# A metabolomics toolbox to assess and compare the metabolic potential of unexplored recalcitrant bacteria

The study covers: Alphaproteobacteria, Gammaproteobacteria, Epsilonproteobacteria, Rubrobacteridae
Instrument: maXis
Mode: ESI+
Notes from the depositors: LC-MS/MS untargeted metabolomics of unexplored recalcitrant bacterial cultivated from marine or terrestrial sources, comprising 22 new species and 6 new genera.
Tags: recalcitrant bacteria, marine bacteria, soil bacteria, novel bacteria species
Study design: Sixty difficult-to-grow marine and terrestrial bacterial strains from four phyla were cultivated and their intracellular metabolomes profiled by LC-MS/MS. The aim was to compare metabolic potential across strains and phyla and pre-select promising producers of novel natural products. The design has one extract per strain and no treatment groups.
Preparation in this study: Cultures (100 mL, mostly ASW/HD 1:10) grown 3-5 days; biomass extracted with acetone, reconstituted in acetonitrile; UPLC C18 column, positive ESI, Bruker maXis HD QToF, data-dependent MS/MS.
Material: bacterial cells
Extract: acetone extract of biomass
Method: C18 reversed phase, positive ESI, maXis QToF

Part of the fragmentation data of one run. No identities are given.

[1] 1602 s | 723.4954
15-100% | 723.4962
0-15% | 283.2647 / 309.2799

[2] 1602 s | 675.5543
15-100% | 675.5541
0-15% | 90.9763 / 226.9533 / 265.9627

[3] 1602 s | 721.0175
15-100% | 283.2640 / 309.2798

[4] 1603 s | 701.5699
15-100% | 701.5705
0-15% | 90.9774 / 226.9524 / 362.9273 / 631.4689 / 631.5300 / 632.5329

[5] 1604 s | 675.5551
15-100% | 265.9632 / 675.5541
0-15% | 90.9765 / 226.9523 / 605.5107

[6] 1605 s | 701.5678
15-100% | 701.5698
0-15% | 90.9767 / 226.9514 / 362.9285 / 631.5275

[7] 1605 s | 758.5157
15-100% | 758.5165
0-15% | 309.2791 / 723.4949 / 723.9967 / 724.4989

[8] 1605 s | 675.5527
15-100% | 265.9626 / 675.5540
0-15% | 90.9772 / 129.9877 / 226.9523 / 605.5146 / 606.5201

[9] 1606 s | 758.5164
15-100% | 758.5172
0-15% | 309.2796 / 723.4977 / 723.9980

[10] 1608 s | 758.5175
15-100% | 758.5164
0-15% | 309.2803 / 310.2837 / 756.0360

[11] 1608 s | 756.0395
15-100% | 309.2803 / 310.2844
0-15% | 756.0396

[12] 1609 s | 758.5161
15-100% | 758.5165
0-15% | 309.2800 / 310.2823 / 756.5376

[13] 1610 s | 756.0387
15-100% | 309.2788 / 310.2827
0-15% | 756.0380

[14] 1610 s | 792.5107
15-100% | 758.5150 / 759.0170 / 759.5182 / 760.0202
0-15% | 236.1502 / 790.6197

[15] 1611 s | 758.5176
15-100% | 758.5164
0-15% | 309.2797 / 310.2828 / 756.5416

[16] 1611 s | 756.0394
15-100% | 309.2796 / 310.2827
0-15% | 69.0702 / 311.2876 / 756.0422

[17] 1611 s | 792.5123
15-100% | 758.5175 / 759.0189 / 759.5196
0-15% | 760.0212 / 760.5229 / 790.6188

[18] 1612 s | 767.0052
15-100% | 767.0056
0-15% | 362.9268 / 736.5012

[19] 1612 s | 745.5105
15-100% | 745.5097
0-15% | 743.5795

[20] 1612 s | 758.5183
15-100% | 758.5170
0-15% | 309.2805 / 310.2838 / 756.0405 / 756.5400

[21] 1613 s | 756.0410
15-100% | 309.2799 / 310.2839
0-15% | 81.0700 / 93.0702 / 753.4977 / 756.0387

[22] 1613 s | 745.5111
15-100% | 745.5095
0-15% | 283.2631 / 743.5833

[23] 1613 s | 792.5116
15-100% | 758.5161 / 759.0184 / 759.5199
0-15% | 760.0218 / 760.5254 / 790.6213

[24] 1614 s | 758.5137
15-100% | 758.5167
0-15% | 309.2797 / 310.2835 / 756.5439

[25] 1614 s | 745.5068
15-100% | 745.5083
0-15% | 309.2808 / 743.5741

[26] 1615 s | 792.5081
15-100% | 758.5161 / 759.0176 / 759.5190 / 760.0202
0-15% | 236.1496 / 760.5242 / 790.6204

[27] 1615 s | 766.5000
15-100% | 766.5039
0-15% | 309.2804

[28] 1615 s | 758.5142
15-100% | 758.5174
0-15% | 309.2803 / 310.2826

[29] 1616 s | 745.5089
15-100% | 745.5096
0-15% | 283.2646 / 309.2793 / 743.5825

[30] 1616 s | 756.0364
15-100% | 309.2798 / 310.2834
0-15% | 69.0698 / 81.0700 / 95.0859 / 271.1532 / 753.4955 / 753.9976 / 754.5010 / 756.0395

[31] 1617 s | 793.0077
15-100% | 758.5173 / 759.0190 / 759.5204 / 760.0212
0-15% | 236.1492 / 760.5245

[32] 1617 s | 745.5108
15-100% | 745.5092
0-15% | 283.2654 / 309.2806

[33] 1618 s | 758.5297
15-100% | 309.2801 / 310.2837
0-15% | 756.0386 / 756.5412

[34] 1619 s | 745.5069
15-100% | 745.5095
0-15% | 283.2643 / 309.2802

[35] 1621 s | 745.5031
15-100% | 745.5086
0-15% | 283.2626

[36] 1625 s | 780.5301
15-100% | 780.5295
0-15% | 90.9773 / 129.9883 / 226.9519 / 265.9633 / 304.9744 / 309.2808 / 401.9406 / 440.9482 / 745.5060

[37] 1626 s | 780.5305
15-100% | 780.5298
0-15% | 90.9769 / 129.9885 / 265.9632 / 304.9736 / 309.2805 / 310.2835 / 778.5563

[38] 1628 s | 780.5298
15-100% | 780.5292
0-15% | 90.9767 / 129.9879 / 226.9514 / 265.9633 / 304.9738 / 309.2793 / 310.2822 / 440.9477

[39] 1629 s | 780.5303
15-100% | 780.5302
0-15% | 90.9770 / 129.9877 / 226.9523 / 265.9636 / 304.9748 / 309.2806 / 310.2840 / 401.9391 / 778.5527

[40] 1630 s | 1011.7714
15-100% | 1011.7715
0-15% | 90.9771 / 129.9883 / 226.9539

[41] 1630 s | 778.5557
15-100% | 129.9882 / 265.9641 / 309.2809 / 310.2840 / 778.5562

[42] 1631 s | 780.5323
15-100% | 780.5311
0-15% | 90.9773 / 129.9877 / 226.9532 / 245.0771 / 265.9639 / 304.9749 / 309.2804 / 310.2841 / 401.9396 / 778.0546 / 778.5526

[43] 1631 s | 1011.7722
15-100% | 1011.7717
0-15% | 90.9773 / 158.9655 / 469.9257

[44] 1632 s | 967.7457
15-100% | 967.7432
0-15% | 129.9884 / 780.5295 / 781.0328

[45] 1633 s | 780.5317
15-100% | 780.5314
0-15% | 90.9771 / 129.9885 / 265.9640 / 309.2805 / 310.2838 / 778.0547 / 778.5533

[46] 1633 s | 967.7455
15-100% | 967.7444
0-15% | 780.5347

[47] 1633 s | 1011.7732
15-100% | 1011.7704
0-15% | 90.9771 / 129.9881 / 226.9526 / 265.9641 / 430.9149

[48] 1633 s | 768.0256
15-100% | 768.0237
0-15% | 90.9767 / 226.9519 / 362.9266 / 430.9162

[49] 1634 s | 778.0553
15-100% | 309.2798 / 310.2828 / 778.0549
0-15% | 69.0700 / 90.9774 / 129.9883 / 226.9522 / 265.9633 / 304.9738

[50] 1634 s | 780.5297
15-100% | 780.5311
0-15% | 129.9882 / 265.9633 / 304.9748 / 309.2802 / 310.2853 / 401.9412 / 440.9492 / 778.0543 / 778.5523

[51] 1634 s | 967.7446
15-100% | 967.7442
0-15% | 129.9873 / 780.5287 / 781.0323

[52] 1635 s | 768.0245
15-100% | 768.0251
0-15% | 90.9769 / 226.9530 / 362.9287 / 430.9163

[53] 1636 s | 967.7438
15-100% | 967.7455
0-15% | 781.0350

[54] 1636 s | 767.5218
15-100% | 767.5240
0-15% | 90.9767 / 226.9523 / 309.2812 / 362.9266 / 430.9163

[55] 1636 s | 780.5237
15-100% | 780.5313
0-15% | 85.9976 / 90.9771 / 129.9886 / 226.9532 / 265.9636 / 304.9755 / 309.2803 / 310.2839 / 778.0529 / 778.5555

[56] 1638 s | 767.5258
15-100% | 767.5230
0-15% | 90.9773 / 129.9876 / 226.9529 / 283.2648 / 309.2792 / 362.9280 / 430.9167

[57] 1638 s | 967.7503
15-100% | 967.7452
0-15% | 129.9872

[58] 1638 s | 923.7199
15-100% | 923.7192
0-15% | 129.9872 / 304.9753

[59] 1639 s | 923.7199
15-100% | 923.7187
0-15% | 90.9768

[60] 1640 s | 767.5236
15-100% | 767.5234
0-15% | 90.9771 / 226.9521 / 283.2649 / 362.9273 / 430.9167

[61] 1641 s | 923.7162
15-100% | 923.7181
0-15% | 129.9881 / 304.9746

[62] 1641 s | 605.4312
15-100% | 605.4330
0-15% | 85.9976 / 90.9774 / 129.9883 / 226.9525 / 265.9631

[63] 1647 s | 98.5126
15-100% | 72.9373 / 77.9989 / 78.9990 / 81.9373 / 87.0042 / 88.0046 / 96.0098 / 97.0098
0-15% | 55.9343 / 57.9348 / 59.9303 / 68.9939 / 77.0011 / 82.9968 / 83.9972 / 89.0022 / 90.9479 / 97.0004

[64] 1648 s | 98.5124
15-100% | 72.9371 / 77.9989 / 81.9377 / 87.0041 / 96.0095 / 97.0098
0-15% | 55.9345 / 57.9348 / 59.9297 / 68.9935 / 78.9990 / 82.9968 / 83.9966 / 86.0067 / 88.0044 / 89.0030 / 90.9481

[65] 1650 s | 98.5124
15-100% | 72.9372 / 77.9989 / 82.9966 / 87.0042 / 96.0096
0-15% | 55.9343 / 57.9347 / 68.9936 / 70.0132 / 77.0013 / 78.9989 / 81.9376 / 86.0067 / 88.0045 / 89.0019 / 90.9476 / 97.0005 / 97.0100

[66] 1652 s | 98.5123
15-100% | 72.9372 / 77.9990 / 82.9966 / 87.0043 / 96.0099
0-15% | 55.9345 / 68.9934 / 77.0010 / 78.9992 / 81.9376 / 83.9974 / 86.0061 / 88.0044 / 90.9482 / 96.9998 / 97.0102

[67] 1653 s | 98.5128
15-100% | 72.9372 / 77.9989 / 82.9966 / 87.0042 / 96.0097
0-15% | 55.9345 / 68.9936 / 70.9415 / 77.0010 / 78.9993 / 81.9374 / 81.9989 / 86.0066 / 88.0042 / 89.0021 / 95.0123 / 97.0003 / 97.0098

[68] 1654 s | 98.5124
15-100% | 72.9372 / 77.9989 / 82.9967 / 87.0042 / 96.0097
0-15% | 55.9344 / 68.9938 / 70.9418 / 77.0012 / 78.9993 / 81.9373 / 86.0066 / 88.0048 / 89.0023 / 90.9479 / 96.9999 / 97.0096

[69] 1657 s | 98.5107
15-100% | 72.9372 / 77.9989 / 81.9376 / 87.0042 / 96.0097
0-15% | 55.9344 / 57.9348 / 68.9937 / 82.9966 / 86.0062 / 88.0049 / 89.0021 / 90.9482 / 97.0095

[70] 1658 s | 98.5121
15-100% | 72.9372 / 77.9989 / 82.9967 / 87.0042 / 96.0099
0-15% | 55.9344 / 57.9348 / 68.9934 / 77.0012 / 78.9990 / 81.9377 / 86.0061 / 88.0051 / 97.0000 / 97.0098

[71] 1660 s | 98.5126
15-100% | 72.9371 / 77.9989 / 87.0041 / 96.0096
0-15% | 55.9345 / 68.9934 / 70.9417 / 78.9994 / 81.9375 / 82.9964 / 86.0067 / 88.0043 / 90.9485 / 97.0095
